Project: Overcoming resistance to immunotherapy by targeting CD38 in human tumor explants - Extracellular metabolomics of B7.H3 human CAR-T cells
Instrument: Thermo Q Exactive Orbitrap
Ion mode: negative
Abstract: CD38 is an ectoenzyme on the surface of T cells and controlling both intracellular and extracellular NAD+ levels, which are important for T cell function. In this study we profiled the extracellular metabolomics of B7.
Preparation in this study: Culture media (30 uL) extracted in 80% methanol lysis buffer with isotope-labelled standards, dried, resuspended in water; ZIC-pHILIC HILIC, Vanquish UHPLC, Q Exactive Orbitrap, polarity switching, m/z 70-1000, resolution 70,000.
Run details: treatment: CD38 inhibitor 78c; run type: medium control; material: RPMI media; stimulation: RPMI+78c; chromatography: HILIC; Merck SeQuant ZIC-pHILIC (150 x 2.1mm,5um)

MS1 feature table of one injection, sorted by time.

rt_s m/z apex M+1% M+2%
403 107.036 1.0e6 - -
403 333.091 8.4e5 19 -
403 192.048 6.4e5 - -
403 122.036 2.8e5 - -
404 155.001 1.3e6 - -
408 306.057 3.5e5 - -
408 201.088 2.9e5 - -
410 131.090 1.0e6 - -
410 153.030 2.9e5 - -
412 333.091 6.6e5 - -
412 99.006 4.7e5 - -
412 192.048 3.2e5 - -
413 102.056 2.5e5 - -
416 111.008 1.5e6 - -
416 101.024 7.2e5 - -
416 243.899 5.2e5 - -
417 186.045 1.6e6 - -
417 107.036 1.4e6 - -
417 146.082 8.7e5 8 -
417 333.091 7.3e5 17 -
417 192.048 6.5e5 - -
417 307.112 5.7e5 - -
417 132.056 5.6e5 - -
417 232.924 5.2e5 - -
417 131.036 4.6e5 - -
417 171.067 3.7e5 - -
417 106.041 3.6e5 - -
417 353.049 3.5e5 - -
417 122.036 3.4e5 - -
417 175.062 2.9e5 - -
417 134.036 2.8e5 - -
418 209.949 1.9e6 11 13
418 240.901 4.0e5 - -
418 339.927 3.4e5 - -
418 357.937 3.1e5 - -
418 142.998 3.0e5 - -
422 257.986 1.7e6 8 -
423 201.025 1.3e6 - -
423 141.017 1.1e6 - -
423 275.995 2.9e5 - -
425 188.092 7.6e5 - -
425 341.120 7.2e5 - -
425 307.066 3.8e5 - -
426 155.001 1.2e6 - -
426 364.037 8.4e5 - -
427 278.124 2.7e6 15 -
427 320.062 2.7e6 22 -
427 302.051 2.2e6 25 -
427 142.998 2.1e6 - -
427 227.960 1.7e6 - -
427 171.077 1.7e6 - -
427 430.083 1.5e6 - -
427 408.089 1.2e6 - -
427 210.038 7.7e5 - -
427 283.085 5.1e5 - -
427 302.000 5.1e5 - -
427 339.068 3.9e5 - -
427 365.135 3.0e5 - -
429 295.033 1.3e6 - -
429 163.024 9.8e5 - -
429 83.014 6.2e5 - -
429 270.046 6.0e5 - -
429 324.033 5.5e5 - -
429 165.991 5.4e5 - -
429 196.061 5.2e5 - -
429 218.066 4.0e5 - -
429 230.066 3.9e5 - -
429 188.056 3.4e5 - -
429 91.740 2.9e5 - -
430 144.030 2.2e6 - -
430 265.056 2.1e6 - -
430 168.077 2.0e6 - -
430 146.045 2.0e6 - -
430 153.066 2.0e6 - -
430 246.061 1.8e6 - -
430 259.045 1.6e6 - -
430 193.035 1.5e6 - -
430 215.067 1.5e6 - -
430 226.083 1.5e6 - -
430 439.089 1.2e6 - -
430 131.009 1.2e6 - -
430 126.019 1.2e6 - -
430 248.077 1.1e6 - -
430 329.051 9.7e5 - -
430 165.066 9.2e5 - -
430 116.066 9.1e5 - -
430 156.030 8.4e5 - -
430 247.045 8.3e5 - -
430 163.061 8.3e5 - -
430 228.087 8.1e5 - -
430 203.019 8.1e5 - -
430 198.040 7.9e5 - -
430 347.042 7.4e5 - -
430 152.083 7.0e5 - -
430 345.063 6.8e5 - -
430 321.091 6.8e5 - -
430 123.056 6.8e5 - -
430 247.062 6.4e5 - -
430 251.003 6.4e5 - -
430 141.019 6.1e5 - -
430 73.029 6.1e5 - -
430 169.087 5.8e5 - -
430 469.099 5.7e5 - -
430 213.040 5.6e5 - -
430 230.103 5.4e5 - -
430 152.035 5.4e5 - -
430 199.072 5.3e5 - -
430 109.040 5.3e5 - -
430 221.066 4.9e5 - -
430 170.009 4.8e5 - -
430 202.072 4.2e5 - -
430 315.072 3.8e5 - -
430 240.051 3.7e5 - -
430 235.045 3.7e5 - -
430 298.054 3.3e5 - -
430 212.017 3.1e5 - -
431 231.050 2.8e6 10 -
431 176.002 2.4e6 - -
431 365.035 1.6e6 - -
431 335.061 1.5e6 - -
431 259.129 1.5e6 - -
431 331.066 1.3e6 - -
431 155.046 1.1e6 - -
431 286.056 1.0e6 - -
431 216.051 9.4e5 - -
431 263.040 9.1e5 - -
431 127.004 8.9e5 - -
431 151.051 8.8e5 - -
431 417.067 7.9e5 - -
431 118.076 7.9e5 - -
431 211.024 7.4e5 - -
431 244.046 7.0e5 - -
431 319.047 6.9e5 - -
431 274.056 6.9e5 - -
431 273.042 6.5e5 - -
431 116.035 6.2e5 - -
431 169.014 5.7e5 - -
431 377.072 5.3e5 - -
431 328.067 5.0e5 - -
431 387.073 5.0e5 - -
431 114.019 4.9e5 - -
431 135.056 4.6e5 - -
431 339.122 4.5e5 - -
431 137.035 4.2e5 - -
431 391.068 4.0e5 - -
431 293.114 3.7e5 - -
432 383.046 1.2e6 - -
432 203.036 1.1e6 - -
432 227.067 9.4e5 - -
432 127.999 9.0e5 - -
432 191.030 8.3e5 - -
432 292.067 8.3e5 - -
432 177.040 6.0e5 - -
432 140.986 5.6e5 - -
432 231.031 5.4e5 - -
432 381.029 4.9e5 - -
432 351.104 4.0e5 - -
432 254.077 4.0e5 - -
432 234.061 3.8e5 - -
432 169.061 3.4e5 - -
432 270.101 2.9e5 - -
433 277.056 1.9e6 - -
433 180.033 1.5e6 - -
433 155.001 1.2e6 - -
433 158.014 1.0e6 - -
433 229.082 1.0e6 - -
433 200.020 8.6e5 - -
433 98.024 8.2e5 - -
433 330.063 8.1e5 - -
433 285.024 7.7e5 - -
433 142.014 5.7e5 - -
433 154.014 4.0e5 - -
433 121.082 3.0e5 - -
433 171.041 2.8e5 - -
433 301.041 2.7e5 - -
433 178.072 2.5e5 - -
434 283.118 1.1e6 - -
434 289.056 8.1e5 - -
434 117.068 6.8e5 - -
434 301.067 4.2e5 - -
434 427.133 3.8e5 - -
434 158.082 3.2e5 - -
434 227.019 3.1e5 - -
435 159.066 1.8e6 10 -
435 205.035 6.1e5 - -
435 273.025 3.0e5 - -
437 254.015 2.4e6 9 -
437 339.104 6.9e5 - -
437 232.924 3.3e5 - -
437 369.046 3.1e5 - -
437 151.020 2.7e5 - -
437 208.059 2.5e5 - -
438 214.021 1.5e6 - -
438 304.067 1.0e6 18 -
438 245.030 8.8e5 - -
438 186.077 6.8e5 - -
438 229.035 6.6e5 - -
438 173.056 6.6e5 - -
438 236.004 6.3e5 - -
438 241.035 3.7e5 - -
